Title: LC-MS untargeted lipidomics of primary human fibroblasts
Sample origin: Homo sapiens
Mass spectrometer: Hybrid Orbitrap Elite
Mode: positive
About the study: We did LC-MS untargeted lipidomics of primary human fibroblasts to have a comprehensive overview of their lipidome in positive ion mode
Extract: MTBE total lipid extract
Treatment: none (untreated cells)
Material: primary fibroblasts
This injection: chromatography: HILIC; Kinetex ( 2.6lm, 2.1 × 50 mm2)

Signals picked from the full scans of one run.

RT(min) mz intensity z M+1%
4.23 468.389 5.9e3 - -
4.23 463.317 5.8e3 - -
4.23 442.352 5.7e3 - -
4.23 499.834 5.6e3 - -
4.23 259.152 5.5e3 - -
4.24 301.141 1.2e4 - -
4.24 330.009 1.1e4 - -
4.24 281.905 1.1e4 - -
4.24 381.864 7.1e3 - -
4.24 262.253 4.5e3 - -
4.24 226.180 4.4e3 - -
4.24 552.751 4.0e3 - -
4.26 288.922 1.7e4 - -
4.26 220.935 1.4e4 - -
4.26 489.844 1.3e4 - -
4.26 349.892 1.2e4 - -
4.26 521.815 1.2e4 - -
4.26 307.864 1.2e4 - -
4.26 303.892 8.6e3 - -
4.26 838.558 8.5e3 - -
4.26 215.126 8.0e3 - -
4.26 467.862 7.3e3 - -
4.26 356.909 7.2e3 - -
4.26 220.206 6.9e3 - -
4.26 399.874 6.7e3 - -
4.26 450.357 5.1e3 - -
4.26 255.196 3.7e3 - -
4.26 655.080 3.3e3 - -
4.26 253.180 2.2e3 - -
4.27 217.105 1.8e4 - -
4.27 405.264 8.1e3 - -
4.27 385.841 7.5e3 - -
4.27 372.347 6.4e3 - -
4.27 261.131 5.8e3 - -
4.27 413.266 2.3e3 - -
4.28 836.544 1.7e4 1 51
4.28 322.259 5.5e3 - -
4.28 760.219 5.4e3 - -
4.28 360.170 5.1e3 - -
4.28 613.553 4.9e3 - -
4.28 299.897 3.4e3 - -
4.30 287.078 1.5e4 - -
4.31 223.108 7.6e3 - -
4.31 346.032 6.0e3 - -
4.31 484.384 5.0e3 - -
4.31 312.238 4.3e3 - -
4.31 200.201 4.1e3 - -
4.31 458.347 3.5e3 - -
4.33 201.142 1.8e4 - -
4.33 814.559 1.7e4 1 38
4.33 225.196 9.5e3 - -
4.33 340.212 8.9e3 - -
4.33 470.384 7.2e3 - -
4.33 202.217 6.5e3 - -
4.33 304.148 6.3e3 - -
4.33 248.237 5.7e3 - -
4.33 400.306 5.2e3 - -
4.33 359.204 5.1e3 - -
4.33 326.217 3.0e3 - -
4.34 277.915 5.5e3 - -
4.35 709.515 1.1e4 - -
4.35 393.291 6.5e3 - -
4.35 358.295 6.4e3 - -
4.35 296.207 6.3e3 - -
4.35 364.296 5.7e3 - -
4.37 240.181 1.6e4 - -
4.37 282.279 1.2e4 - -
4.37 835.618 1.1e4 - -
4.37 207.159 9.5e3 - -
4.37 663.454 7.7e3 - -
4.37 384.296 6.1e3 - -
4.37 267.196 5.4e3 - -
4.37 210.170 5.0e3 - -
4.37 287.085 4.1e3 - -
4.38 326.254 1.1e4 - -
4.38 776.544 9.9e3 1 72
4.38 284.207 6.6e3 - -
4.38 334.332 6.5e3 - -
4.38 376.060 6.0e3 - -
4.38 271.227 5.8e3 - -
4.38 285.937 4.6e3 - -
4.38 331.168 4.2e3 - -
4.38 908.256 4.2e3 - -
4.38 784.510 4.1e3 - -
4.38 266.196 4.0e3 - -
4.39 309.937 1.8e4 - -
4.39 212.939 1.8e4 - -
4.39 303.948 7.8e3 - -
4.39 262.921 6.9e3 - -
4.39 264.934 6.1e3 - -
4.39 249.206 5.8e3 - -
4.39 323.953 5.4e3 - -
4.39 296.905 4.3e3 - -
4.39 261.149 3.8e3 - -
4.41 332.139 1.7e4 - -
4.41 295.212 9.8e3 - -
4.41 437.345 8.3e3 - -
4.41 417.377 6.8e3 - -
4.41 310.231 5.5e3 - -
4.41 329.193 5.1e3 - -
4.41 357.264 3.9e3 - -
4.42 250.954 9.9e3 - -
4.42 298.274 8.4e3 - -
4.42 450.321 7.7e3 - -
4.42 238.201 7.2e3 - -
4.42 906.259 7.1e3 - -
4.42 297.243 6.9e3 - -
4.42 327.898 6.6e3 - -
4.42 468.389 6.2e3 - -
4.42 253.216 4.7e3 - -
4.42 228.232 4.3e3 - -
4.42 252.217 4.1e3 - -
4.44 313.882 1.9e4 - -
4.44 478.353 5.8e3 - -
4.44 344.035 5.1e3 - -
4.44 205.086 4.8e3 - -
4.44 445.813 4.4e3 - -
4.45 217.107 1.9e4 - -
4.45 416.373 1.7e4 - -
4.45 428.337 7.2e3 - -
4.45 338.233 6.8e3 - -
4.45 747.534 6.7e3 2 105
4.45 277.144 6.2e3 - -
4.45 335.864 5.5e3 - -
4.45 215.126 5.3e3 - -
4.45 212.149 4.0e3 - -
4.46 272.186 9.2e3 - -
4.46 280.212 6.3e3 - -
4.46 289.085 5.4e3 - -
4.46 322.259 5.1e3 - -
4.46 1503.269 3.8e3 - -
4.48 284.961 1.2e4 - -
4.48 325.220 6.3e3 - -
4.48 262.253 6.0e3 - -
4.48 907.260 4.8e3 - -
4.48 326.378 4.7e3 - -
4.48 315.178 4.5e3 - -
4.48 476.306 3.9e3 - -
4.49 299.889 1.2e4 - -
4.49 210.134 7.4e3 - -
4.49 465.377 6.2e3 - -
4.49 423.293 6.1e3 - -
4.49 230.175 6.0e3 - -
4.49 234.134 5.8e3 - -
4.49 430.316 5.7e3 - -
4.49 328.285 4.1e3 - -
4.49 486.379 3.7e3 - -
4.50 206.242 1.4e4 - -
4.50 394.838 1.0e4 - -
4.50 1354.894 9.3e3 1 101
4.50 349.003 6.1e3 - -
4.50 312.920 5.7e3 - -
4.50 293.175 4.7e3 - -
4.52 523.855 1.9e4 1 29
4.52 328.011 1.2e4 - -
4.52 254.160 1.1e4 - -
4.52 317.171 1.0e4 - -
4.52 409.888 8.6e3 - -
4.52 386.327 8.2e3 - -
4.52 442.353 7.9e3 - -
4.52 345.898 7.8e3 - -
4.52 372.311 7.7e3 - -
4.52 223.989 7.5e3 - -
4.52 345.895 7.0e3 - -
4.52 220.206 6.7e3 - -
4.52 430.352 6.4e3 - -
4.52 414.321 6.3e3 - -
4.52 512.394 6.2e3 - -
4.52 350.874 6.0e3 - -
4.52 400.306 6.0e3 - -
4.52 340.916 4.6e3 - -
4.52 300.253 3.4e3 - -
4.53 385.888 9.9e3 - -
4.53 734.020 8.9e3 - -
4.53 458.347 8.2e3 - -
4.53 456.368 8.0e3 - -
4.53 354.285 7.5e3 - -
4.53 396.856 6.7e3 - -
4.53 514.373 6.1e3 - -
4.53 374.290 5.7e3 - -
4.53 441.332 5.5e3 - -
4.53 472.363 5.5e3 - -
4.53 482.828 5.3e3 - -
4.53 250.217 5.2e3 - -
4.53 308.207 5.1e3 - -
4.53 636.592 4.1e3 - -
4.53 297.262 3.3e3 - -
4.55 235.154 9.1e3 - -
4.55 252.189 7.1e3 - -
4.55 294.243 5.4e3 - -
4.55 436.848 5.2e3 - -
4.55 215.080 4.5e3 - -
4.55 223.169 3.7e3 - -
4.56 289.274 1.2e4 - -
4.56 255.159 6.9e3 - -
4.56 380.337 6.3e3 - -
4.56 313.128 6.3e3 - -
4.56 359.204 5.6e3 - -
4.56 470.384 5.1e3 - -
4.56 527.849 3.9e3 - -
4.57 312.238 8.3e3 - -
4.57 759.222 7.1e3 - -
4.57 363.172 5.7e3 - -
4.57 251.201 5.6e3 - -
4.57 344.280 5.4e3 - -
4.57 244.191 4.9e3 - -
4.57 245.139 4.2e3 - -
4.57 302.233 3.7e3 - -
4.59 217.107 1.4e4 - -
4.59 444.405 8.3e3 - -
4.59 414.358 6.1e3 - -
4.59 450.358 6.0e3 - -
4.59 253.180 5.3e3 - -
4.59 513.838 4.5e3 - -
4.59 338.254 4.3e3 - -
4.60 251.047 1.9e4 - -
4.60 298.186 1.1e4 - -
4.60 296.243 9.6e3 - -
4.60 332.999 7.6e3 - -
4.60 244.206 7.2e3 - -
4.60 233.065 7.1e3 - -
4.60 463.316 5.5e3 - -
4.60 860.615 5.2e3 - -
4.60 352.306 4.9e3 - -
4.60 295.227 4.9e3 - -
4.60 528.389 4.5e3 - -
4.60 210.170 3.6e3 - -
4.61 792.590 9.8e3 - -
4.61 280.163 9.0e3 - -
4.61 450.321 7.6e3 - -
4.61 388.254 7.5e3 - -
4.61 275.110 6.6e3 - -
4.61 212.118 4.7e3 - -
4.61 300.202 4.4e3 - -
4.61 347.183 4.2e3 - -
4.63 217.106 1.4e4 - -
4.63 684.203 1.0e4 - -
4.63 858.601 8.5e3 - -
4.63 666.639 7.1e3 - -
4.63 300.217 5.9e3 - -
4.63 416.301 5.1e3 - -
4.63 210.185 4.8e3 - -
4.63 262.074 4.6e3 - -
4.63 500.394 4.4e3 - -
4.64 354.932 7.3e3 - -
4.64 252.217 4.0e3 - -
4.65 363.293 1.2e4 - -
4.65 856.585 9.7e3 - -
4.65 862.631 9.0e3 - -
4.65 299.889 7.8e3 - -
4.65 432.280 7.2e3 - -
4.65 428.337 5.8e3 - -
4.65 364.890 5.8e3 - -
4.65 336.311 5.6e3 - -
4.65 290.916 5.5e3 - -
4.65 350.326 5.3e3 - -
4.65 299.222 4.6e3 - -
4.67 285.096 7.7e3 - -
4.67 822.637 6.3e3 - -
4.67 408.368 5.0e3 - -
4.67 710.518 4.4e3 - -
4.67 299.258 4.2e3 - -
4.68 755.531 1.4e4 2 63
4.68 416.233 1.3e4 - -
4.68 319.136 1.1e4 - -
4.68 317.193 9.9e3 - -
4.68 359.911 9.6e3 - -
4.68 341.900 9.5e3 - -
4.68 860.617 8.9e3 - -
4.68 354.249 7.5e3 - -
4.68 663.454 6.3e3 - -
4.70 352.248 1.1e4 - -
4.70 790.575 9.6e3 - -
4.70 314.181 9.5e3 - -
4.70 609.433 8.6e3 - -
4.70 369.125 6.6e3 - -
4.70 337.212 6.2e3 - -
4.70 342.212 6.0e3 - -
4.70 259.098 5.9e3 - -
4.70 780.590 5.7e3 - -
4.70 284.207 5.6e3 - -
4.70 760.219 4.9e3 - -
4.70 385.307 4.8e3 - -
4.71 512.416 8.3e3 - -
4.71 343.296 6.2e3 - -
4.71 387.058 6.0e3 - -
4.71 465.377 4.5e3 - -
4.71 430.352 4.5e3 - -
4.71 242.175 2.9e3 - -
4.72 791.561 1.8e4 2 86
4.72 403.233 1.2e4 - -
4.72 338.342 1.0e4 - -
4.72 295.212 7.3e3 - -
4.72 304.300 6.1e3 - -
4.72 866.663 6.0e3 - -
4.72 401.262 4.8e3 - -
4.72 308.280 4.4e3 - -
4.74 822.636 1.6e4 - -
4.74 389.251 1.6e4 - -
4.74 311.129 1.4e4 - -
4.74 408.245 1.0e4 - -
4.74 407.056 7.6e3 - -
4.74 364.342 5.4e3 - -
4.74 667.643 4.8e3 - -
4.74 824.611 4.6e3 - -
4.74 400.342 4.2e3 - -
4.75 862.632 1.0e4 - -
4.75 824.648 1.0e4 - -
4.75 864.648 7.6e3 - -
4.75 818.569 5.4e3 - -
4.75 456.368 5.4e3 - -
4.75 906.259 5.4e3 - -
4.75 512.394 5.3e3 - -
4.75 407.206 5.1e3 - -
4.75 452.394 4.9e3 - -
4.75 850.668 4.8e3 - -
4.75 205.086 4.7e3 - -
4.75 312.165 4.5e3 - -
4.75 496.420 4.2e3 - -
4.75 482.405 3.9e3 - -
4.76 820.585 1.9e4 1 57
4.76 263.082 1.5e4 - -
4.76 830.569 1.4e4 1 47
4.76 358.207 8.4e3 - -
4.76 806.606 7.8e3 1 45
4.76 825.620 6.9e3 - -
4.76 444.332 6.1e3 - -
4.76 430.316 5.8e3 - -
4.76 262.074 5.5e3 - -
4.76 212.118 5.4e3 - -
4.76 338.217 3.5e3 - -
4.78 217.107 1.3e4 - -
4.78 825.656 1.2e4 - -
4.78 537.535 6.2e3 - -
4.78 268.212 6.1e3 - -
4.78 386.238 6.0e3 - -
4.78 279.232 5.7e3 - -
4.78 220.206 4.8e3 - -
4.78 645.462 4.5e3 - -
4.78 380.337 4.3e3 - -
4.78 828.552 3.9e3 - -
4.79 840.648 7.4e3 - -
4.79 477.368 6.8e3 - -
4.79 252.997 6.4e3 - -
4.79 306.135 6.0e3 - -
4.79 722.528 4.7e3 - -
4.79 337.212 4.6e3 - -
4.79 384.347 4.0e3 - -
4.81 824.617 1.3e4 - -
4.81 468.389 7.0e3 - -
4.81 737.546 5.3e3 - -
4.81 430.389 4.9e3 - -
4.82 792.554 1.2e4 - -
4.82 783.609 9.5e3 - -
4.82 463.192 6.7e3 - -
4.82 478.389 6.6e3 - -
4.82 758.606 6.4e3 - -
4.82 416.337 6.0e3 - -
4.82 810.637 5.4e3 - -
4.82 402.094 4.8e3 - -
4.82 458.347 4.5e3 - -
4.82 301.060 4.2e3 - -
4.82 223.154 4.1e3 - -
4.83 237.170 1.5e4 - -
4.83 813.574 1.2e4 2 101
4.83 808.622 1.2e4 1 52
4.83 360.170 8.1e3 - -
4.83 277.201 5.6e3 - -
4.83 223.169 3.9e3 - -
4.85 800.616 2.0e4 - -
4.85 817.651 7.8e3 - -
4.85 346.032 6.6e3 - -
4.85 400.350 6.2e3 - -
4.85 414.321 5.9e3 - -
4.85 424.363 4.2e3 - -
4.86 384.296 8.3e3 - -
4.86 528.389 3.9e3 - -
4.86 213.160 3.6e3 - -
4.86 636.593 3.6e3 - -
4.87 766.575 1.7e4 - -
4.87 778.539 1.5e4 1 44
4.87 285.096 1.0e4 - -
4.87 402.233 9.6e3 - -
4.87 631.446 8.3e3 - -
4.87 290.916 5.8e3 - -
4.87 798.637 5.0e3 - -
4.87 742.575 4.0e3 - -
4.89 768.554 1.1e4 - -
4.89 441.332 4.4e3 - -
4.89 423.275 3.3e3 - -
4.90 844.654 8.1e3 - -
4.90 277.144 6.0e3 - -
4.90 210.134 4.4e3 - -
4.90 611.184 4.0e3 - -
4.92 217.107 9.6e3 - -
4.92 295.227 5.3e3 - -
4.93 732.591 1.4e4 - -
4.93 716.559 1.1e4 - -
4.93 322.259 5.3e3 - -
4.93 292.285 5.2e3 - -
